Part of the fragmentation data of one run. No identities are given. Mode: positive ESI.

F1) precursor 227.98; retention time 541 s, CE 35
m/z|intensity
115.89|1
144.24|1
155.92|2
171.98|2
182.05|4
184.05|2
186.89|100
198.09|3
200.31|4
209.08|3
210.09|4
211.64|7
219.56|17
221.78|3

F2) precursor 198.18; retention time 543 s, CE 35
m/z|intensity
68.94|54
80.92|33
82.86|88
92.90|55
94.96|56
96.86|100
99.81|39
106.97|89
110.85|43
113.96|28
120.91|49
128.02|27
156.98|23
180.01|25

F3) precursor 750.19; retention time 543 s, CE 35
m/z|intensity
547.13|38
731.58|100
732.60|34

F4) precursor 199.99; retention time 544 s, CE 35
m/z|intensity
68.88|3
82.93|2
83.85|2
86.81|2
107.92|2
123.98|2
129.04|3
158.86|100
171.93|2
177.40|2
181.97|10
183.12|2
191.19|12
194.36|3

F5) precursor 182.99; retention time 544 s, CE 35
m/z|intensity
104.91|3
141.86|100
159.58|1
164.97|2

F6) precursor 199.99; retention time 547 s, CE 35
m/z|intensity
68.89|3
83.98|4
96.87|2
110.94|2
157.12|3
158.81|100
181.32|3
181.99|6
183.09|2
184.03|2
188.78|2
190.97|12
191.88|3
194.06|4

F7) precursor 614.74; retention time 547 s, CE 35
m/z|intensity
215.03|39
281.33|93
344.17|30
404.64|34
456.54|62
469.17|34
489.13|43
563.85|69
577.00|34
577.78|100
596.06|61
597.23|39

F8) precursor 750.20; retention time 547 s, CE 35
m/z|intensity
704.03|61
713.92|100
730.23|47
732.04|53

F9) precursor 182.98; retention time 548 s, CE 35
m/z|intensity
104.85|2
141.86|100
159.76|2
164.91|2

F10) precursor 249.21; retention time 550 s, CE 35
m/z|intensity
114.90|36
116.90|10
172.88|100
173.80|3
174.86|16
193.08|4
203.24|4
205.02|6
206.98|6
207.88|4
208.94|4
221.09|6
230.96|24
248.96|4

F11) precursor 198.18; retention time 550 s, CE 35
m/z|intensity
68.90|53
80.89|60
82.94|100
92.96|34
94.86|63
96.96|95
99.96|30
106.87|75
110.88|66
114.04|25
120.98|55
124.95|24
128.07|23
179.90|32

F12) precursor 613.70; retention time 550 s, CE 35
m/z|intensity
356.29|15
359.32|27
455.22|22
500.00|19
551.38|28
569.19|74
595.14|76
599.46|50
600.43|12
603.78|100
610.59|77

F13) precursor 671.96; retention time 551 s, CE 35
m/z|intensity
509.60|32
613.10|52
635.82|84
653.91|45
654.79|100

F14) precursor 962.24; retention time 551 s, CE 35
m/z|intensity
948.85|77
959.09|100

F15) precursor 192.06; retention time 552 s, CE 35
m/z|intensity
145.92|11
147.05|13
149.27|9
149.94|18
150.89|100
152.20|13
164.06|18
171.13|9
173.87|24
175.22|9
176.71|14
179.81|11
180.62|16
183.68|19

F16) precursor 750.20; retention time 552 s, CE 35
m/z|intensity
636.05|48
636.95|11
691.15|30
704.50|16
705.22|13
711.73|95
726.81|52
731.77|100
741.97|59

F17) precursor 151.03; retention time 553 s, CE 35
m/z|intensity
109.80|100
127.83|4
130.36|1

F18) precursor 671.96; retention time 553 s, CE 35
m/z|intensity
441.45|43
555.63|100
598.91|21
625.95|99
632.26|14
647.12|56

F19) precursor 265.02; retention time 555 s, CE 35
m/z|intensity
223.84|100
241.73|15

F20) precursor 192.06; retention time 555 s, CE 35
m/z|intensity
119.10|9
136.03|7
147.04|4
147.94|6
149.99|35
150.94|100
155.96|19
163.99|12
168.96|3
171.03|20
173.83|33
179.97|9
183.04|14
191.76|4

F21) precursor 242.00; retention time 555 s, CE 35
m/z|intensity
182.92|12
195.92|5
200.88|5
213.96|2
223.86|100
232.98|1
233.73|1
241.91|5

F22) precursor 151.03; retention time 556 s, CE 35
m/z|intensity
109.78|100
127.83|4
130.25|2

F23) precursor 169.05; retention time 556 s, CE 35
m/z|intensity
108.89|2
124.93|1
127.84|100
145.80|4
151.02|1

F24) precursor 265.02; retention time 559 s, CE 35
m/z|intensity
223.85|100
241.74|15

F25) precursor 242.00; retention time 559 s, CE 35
m/z|intensity
182.86|15
195.92|7
200.85|4
214.00|1
223.84|100
241.69|7

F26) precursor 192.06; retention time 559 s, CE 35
m/z|intensity
82.98|6
119.80|6
145.91|8
148.09|11
149.68|24
150.90|100
155.20|9
156.07|42
163.69|10
171.53|31
173.83|50
179.78|10
182.96|18
186.02|6

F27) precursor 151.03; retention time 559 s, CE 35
m/z|intensity
109.82|100
127.86|4
130.40|1

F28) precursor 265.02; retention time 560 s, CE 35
m/z|intensity
225.79|100
243.14|3
243.75|12

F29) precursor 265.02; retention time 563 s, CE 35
m/z|intensity
223.88|100
241.74|16

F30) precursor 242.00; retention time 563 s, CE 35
m/z|intensity
182.88|14
195.94|6
200.92|3
213.89|1
223.90|100
241.81|8

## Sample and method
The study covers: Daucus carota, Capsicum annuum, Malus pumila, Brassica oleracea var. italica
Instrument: LTQ-FT (Thermo Fisher Scientific)
Run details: organism: Spinacia oleracea; tissue: shoot; isolate: KDRI2022_SE62_KP013
Title: LC-MS analysis of 15 vegetables and fruits
